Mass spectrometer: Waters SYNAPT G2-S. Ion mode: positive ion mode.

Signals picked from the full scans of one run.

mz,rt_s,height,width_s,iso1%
155.065,548,3.0e2,6,-
174.148,548,2.3e2,10,-
158.091,549,3.6e2,21,-
185.110,549,3.2e2,25,-
317.052,549,3.0e2,6,-
151.917,549,2.6e2,12,-
249.144,549,2.3e2,19,-
109.094,549,2.1e2,8,-
255.118,549,3.3e2,10,-
171.094,549,2.2e2,16,-
191.934,549,2.1e2,12,-
186.998,549,1.8e2,7,-
192.143,549,1.7e2,8,-
225.107,550,4.1e2,8,-
230.887,550,3.1e2,29,-
301.199,550,3.1e2,11,-
359.208,550,2.7e2,10,-
133.094,550,2.4e2,33,-
146.974,550,2.2e2,38,-
170.091,550,1.8e2,7,-
315.181,551,4.2e2,12,-
290.950,551,4.2e2,6,-
140.990,551,4.0e2,12,-
308.210,551,3.9e2,11,-
109.962,551,2.2e2,35,-
123.074,551,2.1e2,21,-
165.122,551,1.6e2,9,-
194.112,553,4.9e2,32,-
236.160,553,4.9e2,12,-
163.034,553,4.7e2,5,-
447.301,553,4.7e2,8,-
413.273,553,4.4e2,13,-
240.090,553,2.9e2,9,-
442.346,553,2.1e2,7,-
291.156,555,4.0e2,21,-
425.321,555,3.2e2,6,-
144.076,555,2.3e2,11,-
191.936,555,2.1e2,22,-
221.073,556,4.0e2,11,-
269.099,556,3.4e2,25,-
105.947,556,3.1e2,29,-
331.209,556,2.8e2,12,-
124.950,556,2.7e2,43,-
171.114,556,2.3e2,16,-
293.173,556,1.7e2,15,-
125.980,557,3.8e2,30,-
127.972,557,2.7e2,25,-
201.108,557,2.4e2,16,-
101.933,557,2.3e2,6,-
251.124,557,2.2e2,11,-
193.118,558,3.2e2,8,-
175.070,558,3.0e2,22,-
159.111,558,2.2e2,41,-
255.155,558,2.0e2,22,-
192.097,558,2.0e2,6,-
101.957,558,1.5e2,14,-
181.100,558,1.2e2,11,-
350.259,559,3.9e2,14,-
181.104,559,3.1e2,29,-
195.134,559,2.4e2,25,-
317.049,559,2.3e2,15,-
145.949,559,1.9e2,26,-
219.171,559,1.8e2,10,-
290.858,559,1.2e2,10,-
220.204,560,2.7e2,18,-
149.091,560,2.6e2,34,-
101.053,560,2.6e2,12,-
118.080,560,1.7e2,6,-
218.865,560,1.6e2,12,-
216.124,560,1.5e2,11,-
368.274,562,2.9e2,16,-
221.150,562,2.8e2,14,-
151.069,562,1.8e2,13,-
467.177,562,1.7e2,14,-
143.975,562,1.4e2,17,-
274.171,563,2.5e2,16,-
190.929,565,3.7e2,62,-
229.119,565,2.5e2,19,-
285.167,565,2.4e2,25,-
397.168,565,2.2e2,13,-
117.928,565,1.7e2,16,-
145.058,565,1.6e2,12,-
214.915,569,4.6e2,27,-
235.167,569,2.5e2,14,-
216.135,569,2.0e2,8,-
253.141,569,2.0e2,28,-
241.139,569,1.5e2,15,-
131.079,570,2.3e2,16,-
112.960,570,2.0e2,18,-
78.992,570,2.0e2,15,-
199.176,572,4.8e2,15,-
197.125,572,4.5e2,13,-
178.117,572,1.5e2,10,-
323.082,573,5.0e2,9,-
233.110,573,4.2e2,9,-
384.268,573,2.5e2,7,-
299.165,573,2.1e2,8,-
111.962,573,2.0e2,16,-
234.220,573,1.7e2,12,-
293.108,573,1.6e2,13,-
